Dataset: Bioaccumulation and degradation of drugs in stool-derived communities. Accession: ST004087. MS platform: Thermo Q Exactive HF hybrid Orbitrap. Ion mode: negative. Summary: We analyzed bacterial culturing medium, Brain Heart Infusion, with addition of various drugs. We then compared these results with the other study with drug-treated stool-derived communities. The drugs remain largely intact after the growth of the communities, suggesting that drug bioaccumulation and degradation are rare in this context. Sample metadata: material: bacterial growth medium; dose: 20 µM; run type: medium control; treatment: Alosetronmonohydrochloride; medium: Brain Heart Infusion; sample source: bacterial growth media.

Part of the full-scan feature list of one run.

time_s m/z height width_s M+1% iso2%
30 201.090 1.7e5 4 - -
30 125.060 1.4e5 2 - -
30 232.065 1.3e5 3 - -
30 301.031 1.3e5 8 - -
30 239.140 1.3e6 4 14 -
30 262.145 8.1e5 3 15 -
30 401.229 7.9e5 3 20 -
30 145.086 6.6e5 3 - -
30 178.050 3.6e5 5 - -
30 138.027 3.3e5 5 - -
30 387.178 2.8e5 3 - -
30 248.093 2.8e5 3 - -
30 239.997 2.2e5 2 - -
30 237.124 1.9e5 6 - -
30 347.161 1.9e5 3 - -
30 179.001 1.4e5 2 - -
30 435.177 1.3e5 2 - -
31 68.995 1.2e6 13 - -
31 172.061 1.2e6 2 - -
31 162.055 9.8e5 7 - -
31 285.146 9.4e5 6 16 -
31 244.098 5.2e5 4 18 -
31 153.022 4.9e5 2 - -
31 314.123 3.4e5 2 - -
31 387.214 3.1e5 3 - -
31 268.117 2.8e5 3 - -
31 435.214 2.6e5 2 - -
31 201.113 2.5e5 2 - -
31 248.129 2.4e5 4 - -
31 236.106 2.4e5 3 - -
31 341.135 2.1e5 2 - -
31 194.045 2.0e5 9 - -
31 250.120 1.8e5 4 - -
31 267.135 1.8e5 9 - -
31 331.133 1.5e5 3 - -
31 196.097 1.4e5 8 - -
31 184.061 1.4e5 4 - -
31 139.039 1.4e5 4 - -
31 343.049 1.0e6 2 - -
31 157.050 6.6e5 3 - -
31 163.039 5.6e5 3 - -
31 370.068 3.7e5 2 - -
31 138.019 3.7e5 3 - -
31 194.996 3.4e5 3 - -
31 232.101 2.5e5 4 - -
31 256.119 2.4e5 3 - -
31 269.187 2.0e5 3 - -
31 272.114 1.6e5 4 - -
31 289.012 1.6e5 15 - -
31 114.092 1.5e5 6 - -
31 333.146 1.3e5 3 - -
32 187.097 1.3e6 2 - -
32 128.948 9.7e5 2 - -
32 225.124 8.5e5 5 12 -
32 354.240 8.0e5 3 21 -
32 199.058 5.6e5 3 - -
32 129.055 5.3e5 3 - -
32 139.004 4.9e5 1 - -
32 391.034 3.9e5 2 - -
32 259.191 3.9e5 2 - -
32 93.034 3.9e5 4 - -
32 297.145 2.8e5 6 - -
32 119.975 2.4e5 2 - -
32 396.214 2.2e5 3 - -
32 181.061 1.8e5 5 - -
32 388.225 1.8e5 3 - -
32 322.177 1.8e5 6 - -
32 223.109 1.5e5 11 - -
32 127.951 1.3e5 2 - -
32 127.039 1.5e6 4 - -
32 187.080 9.2e5 5 - -
32 255.171 6.5e5 5 15 -
32 110.024 4.9e5 2 - -
32 224.093 4.6e5 7 - -
32 230.082 4.6e5 7 - -
32 177.040 4.2e5 4 - -
32 152.035 3.9e5 4 - -
32 269.114 3.2e5 7 - -
32 230.996 3.1e5 4 - -
32 253.002 2.5e5 2 - -
32 213.994 1.9e5 3 - -
32 464.163 1.8e5 2 - -
32 211.108 1.3e5 8 - -
33 238.108 1.3e6 5 12 -
33 139.003 8.0e5 3 - -
33 283.130 3.9e5 6 - -
33 512.148 3.8e5 2 - -
33 188.897 3.2e5 3 - -
33 340.224 3.0e5 5 - -
33 143.034 3.0e5 3 - -
33 253.119 2.4e5 4 - -
33 123.056 2.3e5 2 - -
33 271.999 2.3e5 3 - -
33 182.045 2.2e5 3 - -
33 203.128 2.0e5 3 - -
33 302.140 1.9e5 5 - -
33 292.119 1.9e5 7 - -
33 157.067 1.8e5 3 - -
33 327.005 1.7e5 5 - -
33 227.104 1.6e5 11 - -
33 290.104 1.4e5 6 - -
33 179.071 1.4e5 5 - -
33 466.160 1.3e5 3 - -
33 273.124 3.2e5 5 - -
33 329.233 3.1e5 3 - -
33 299.198 2.3e5 2 - -
33 256.131 2.3e5 3 - -
33 358.166 2.2e5 7 - -
33 254.103 2.2e5 6 - -
33 190.894 1.9e5 3 - -
33 355.092 1.9e5 3 - -
33 266.016 1.7e5 3 - -
33 202.929 1.7e5 3 - -
33 278.103 1.5e5 11 - -
33 188.986 1.4e5 6 - -
33 126.019 1.1e6 2 - -
33 242.013 6.4e5 4 - -
33 330.135 6.2e5 2 - -
33 124.040 4.8e5 5 - -
33 309.146 3.0e5 4 - -
33 143.071 2.5e5 7 - -
33 252.948 1.9e5 2 - -
33 396.250 1.6e5 3 - -
33 182.082 1.6e5 10 - -
33 319.166 1.4e5 6 - -
34 95.024 9.8e5 4 - -
34 285.182 7.8e5 4 16 -
34 173.081 7.0e5 4 - -
34 109.040 4.9e5 5 - -
34 250.108 4.5e5 4 - -
34 355.128 3.0e5 3 - -
34 437.291 2.9e5 2 - -
34 309.124 2.2e5 3 - -
34 131.046 1.9e5 7 - -
34 278.140 1.6e5 8 - -
34 242.103 1.5e5 11 - -
34 258.098 1.5e5 5 - -
34 274.109 1.5e5 5 - -
34 352.188 1.3e5 5 - -
34 213.038 1.3e5 2 - -
34 271.130 9.3e5 6 16 -
34 228.124 7.8e5 5 15 -
34 153.030 7.6e5 2 - -
34 273.088 3.4e5 6 - -
34 166.050 3.2e5 7 - -
34 299.919 2.8e5 8 - -
34 241.156 2.7e5 7 - -
34 71.013 2.7e5 5 - -
34 421.187 2.5e5 3 - -
34 315.099 1.9e5 6 - -
34 385.160 1.8e5 5 - -
34 272.170 1.5e5 5 - -
34 180.899 1.5e5 6 - -
34 187.108 1.3e5 8 - -
35 167.034 8.1e5 4 - -
35 275.140 5.2e5 3 - -
35 216.980 4.8e5 5 - -
35 205.073 4.1e5 5 - -
35 321.146 2.3e5 3 - -
35 143.051 2.2e5 4 - -
35 249.007 2.0e5 2 - -
35 275.039 1.8e5 3 - -
35 245.094 1.8e5 3 - -
35 399.176 1.5e5 5 - -
35 535.256 1.4e5 5 - -
35 189.057 1.3e5 3 - -
35 197.045 7.3e5 7 9 -
35 182.009 7.2e5 5 11 -
35 185.042 4.3e5 4 - -
35 257.984 3.1e5 3 - -
35 147.044 2.2e5 5 - -
35 289.156 1.7e5 8 - -
35 341.111 1.7e5 5 - -
35 305.151 1.6e5 5 - -
35 261.124 1.3e5 4 - -
36 271.166 1.0e6 6 - -
36 159.066 5.6e5 3 - -
36 174.059 4.0e5 7 - -
36 317.172 3.1e5 5 - -
36 333.028 2.8e5 2 - -
36 199.978 2.8e5 3 - -
36 274.093 2.4e5 6 - -
36 123.019 2.3e5 4 - -
36 329.172 1.9e5 6 - -
36 245.007 1.6e5 2 - -
36 227.092 1.5e5 3 - -
36 157.011 1.3e5 3 - -
36 217.071 1.3e5 8 - -
36 229.033 9.5e5 3 - -
36 323.098 8.1e5 2 14 -
36 279.109 4.2e5 3 - -
36 108.045 3.2e5 5 - -
36 199.072 3.1e5 3 - -
36 202.072 3.0e5 5 - -
36 301.974 2.9e5 2 - -
36 207.051 2.6e5 5 - -
36 184.043 2.5e5 5 - -
36 345.080 2.2e5 2 - -
36 209.082 1.6e5 8 - -
36 326.208 1.6e5 5 - -
36 179.046 1.5e5 4 - -
36 197.022 1.4e5 3 - -
36 290.161 1.3e5 3 - -
36 224.056 1.3e5 7 - -
36 250.941 1.3e5 2 - -
36 142.032 1.3e6 5 - -
36 260.970 1.0e6 3 - -
36 228.033 5.7e5 7 - -
36 244.028 3.8e5 3 - -
36 377.018 2.8e5 2 - -
36 128.071 2.8e5 8 - -
36 334.151 2.0e5 3 - -
36 421.162 1.8e5 2 - -
36 175.097 1.5e5 3 - -
36 377.172 1.4e5 3 - -
37 382.199 1.6e6 6 22 -
37 186.022 1.3e6 5 9 5
37 305.114 1.0e6 7 23 -
37 257.114 8.8e5 5 - -
37 220.098 7.5e5 6 - -
37 303.156 4.4e5 5 - -
37 171.027 4.2e5 2 - -
37 198.077 3.9e5 8 - -
37 295.085 3.8e5 3 - -
37 245.097 2.9e5 4 - -
37 283.166 2.6e5 7 - -
37 339.156 2.4e5 4 - -
37 241.029 2.2e5 5 - -
37 180.030 2.2e5 10 - -
37 212.038 2.1e5 5 - -
37 249.153 1.9e5 5 - -
37 283.073 1.9e5 5 - -
37 485.277 1.6e5 3 - -
37 257.151 1.2e6 6 14 -
37 202.964 4.9e5 3 - -
37 206.997 4.4e5 3 - -
37 128.017 4.1e5 2 - -
37 180.981 4.0e5 9 - -
37 204.070 2.8e5 4 - -
37 451.293 2.8e5 6 - -
37 185.962 2.3e5 3 - -
37 78.985 2.1e5 3 - -
37 264.018 1.9e5 11 - -
37 246.044 1.5e5 5 - -
37 371.144 1.5e5 7 - -
37 295.130 1.4e5 6 - -
37 293.126 1.3e5 6 - -
37 230.067 1.3e5 4 - -
38 125.024 4.4e5 5 - -
38 240.085 2.3e5 5 - -
38 216.124 2.0e5 6 - -
38 111.957 1.3e5 6 - -
38 139.051 8.8e5 4 - -
38 262.108 2.8e5 8 - -
38 288.109 2.7e5 3 - -
38 286.091 2.0e5 3 - -
38 318.028 1.7e5 4 - -
38 345.203 1.5e5 4 - -
38 144.045 9.2e5 5 - -
38 141.867 2.2e5 7 - -
38 139.039 2.1e5 6 - -
38 257.075 1.9e5 3 - -
38 445.194 1.8e5 3 - -
38 140.071 1.5e5 12 - -
38 286.141 1.4e5 6 - -
38 335.018 1.3e5 3 - -
38 236.830 1.3e5 2 - -
39 334.162 5.9e5 4 - -
39 178.965 4.0e5 3 - -
39 349.137 2.9e5 3 - -
39 172.007 1.9e5 10 - -
39 191.855 1.8e5 6 - -
39 185.865 1.4e5 5 - -
39 320.146 1.4e6 4 - -
39 189.858 1.1e6 7 - -
39 235.093 3.3e5 3 - -
39 263.850 3.3e5 5 - -
39 411.131 3.1e5 6 - -
39 352.009 2.6e5 3 - -
39 404.105 2.0e5 8 - -
39 394.141 1.8e5 7 - -
39 334.126 1.5e5 5 - -
39 110.937 1.4e5 6 - -
40 131.034 1.3e6 2 - -
40 248.922 1.1e6 6 - -
40 124.040 1.1e6 3 - -
40 145.050 9.0e5 3 - -
40 290.869 6.2e5 4 - -
40 195.935 6.0e5 5 - -
40 195.953 2.8e5 6 - -
40 364.173 1.3e5 6 - -
41 61.996 4.9e5 6 - -
41 207.918 4.9e5 6 - -
41 366.152 4.0e5 6 - -
41 122.893 2.8e5 6 - -
41 292.896 2.1e5 3 - -
41 257.819 2.0e5 7 - -
41 167.931 1.9e5 8 - -
41 129.975 1.6e5 6 - -
41 325.184 1.3e5 8 - -
41 168.886 8.3e5 6 - -
41 212.884 5.5e5 6 - -
41 224.908 5.2e5 5 - -
41 121.076 3.1e5 3 - -
41 245.895 3.0e5 5 - -
41 103.919 2.8e5 5 - -
41 170.884 2.6e5 5 - -
41 240.902 2.3e5 4 - -
41 141.055 2.1e5 4 - -
41 351.918 1.8e5 4 - -
41 63.992 1.7e5 7 - -
41 244.119 1.6e5 14 - -
41 231.943 1.6e5 5 - -
41 149.912 1.5e5 4 - -
41 249.922 1.3e5 5 - -
42 195.906 1.4e6 5 - -
42 124.040 1.4e6 3 - -
42 114.055 1.0e6 8 - -
42 239.903 9.3e5 5 - -
42 102.985 5.5e5 4 - -
42 337.993 3.9e5 4 - -
42 186.897 2.9e5 6 - -
42 162.939 2.5e5 5 - -
42 293.097 2.1e5 5 - -
42 308.966 1.4e5 3 - -
42 431.215 1.3e5 6 - -
42 149.027 9.1e5 7 - -
42 264.088 5.8e5 6 17 -
42 320.110 4.7e5 6 - -
42 232.028 4.1e5 6 - -
42 272.093 3.1e5 12 - -
42 349.115 2.6e5 5 - -
42 213.916 2.4e5 5 - -
42 163.928 1.9e5 5 - -
42 253.047 1.7e5 5 - -
42 140.017 1.6e5 5 - -
42 272.076 1.3e5 5 - -
42 239.067 1.1e6 3 10 -
42 221.078 4.0e5 4 - -
42 153.019 3.5e5 3 - -
42 388.136 2.5e5 5 - -
42 227.140 2.1e5 9 - -
42 184.007 1.8e5 9 - -
42 208.856 1.7e5 7 - -
43 290.009 1.9e5 4 - -
43 299.088 1.8e5 6 - -
43 243.060 1.7e5 6 - -
43 362.157 1.6e5 5 - -
43 207.062 1.5e5 2 - -
43 265.104 9.0e5 5 11 -
43 175.061 6.6e5 7 - -
43 168.041 4.7e5 3 - -
43 306.131 4.6e5 7 15 -
43 269.078 3.0e5 6 - -
43 171.946 2.1e5 4 - -
43 126.055 2.0e5 6 - -
43 278.068 2.0e5 5 - -
43 352.118 1.9e5 7 - -
43 417.199 1.9e5 4 - -
43 255.822 1.9e5 7 - -
43 102.055 1.9e5 4 - -
43 385.993 1.8e5 6 - -
43 368.146 1.8e5 6 - -
43 256.065 1.6e5 6 - -
43 343.126 1.6e5 3 - -
43 174.001 1.5e5 2 - -
43 364.136 1.5e5 5 - -
44 187.041 1.5e6 2 - -
44 128.017 8.4e5 6 - -
44 375.189 7.0e5 6 20 -
44 190.050 6.7e5 7 - -
44 186.045 3.8e5 2 - -
44 179.001 2.4e5 6 - -
44 100.076 1.8e5 2 - -
44 197.093 1.8e5 8 - -
44 360.141 1.8e5 4 - -
44 448.184 1.5e5 3 - -
44 242.093 1.3e5 7 - -
44 188.949 1.0e6 3 - -
44 157.011 5.5e5 3 - -
44 320.074 3.4e5 3 - -
44 292.115 3.4e5 3 - -
44 405.199 3.1e5 4 - -
44 144.959 2.0e5 3 - -
44 255.062 2.0e5 4 - -
44 254.013 1.6e5 3 - -
44 232.975 1.5e5 2 - -
44 231.068 1.4e5 3 - -
44 306.094 1.4e5 5 - -
44 216.056 5.0e5 3 - -
44 209.066 4.3e5 3 - -
44 104.043 3.0e5 5 - -
44 190.017 2.9e5 8 - -
44 112.040 2.4e5 4 - -
44 291.200 2.1e5 5 - -
44 191.013 2.0e5 9 - -
44 280.130 1.8e5 5 - -
44 205.029 1.7e5 4 - -
44 590.247 1.3e5 5 - -
45 119.034 1.4e6 4 - -
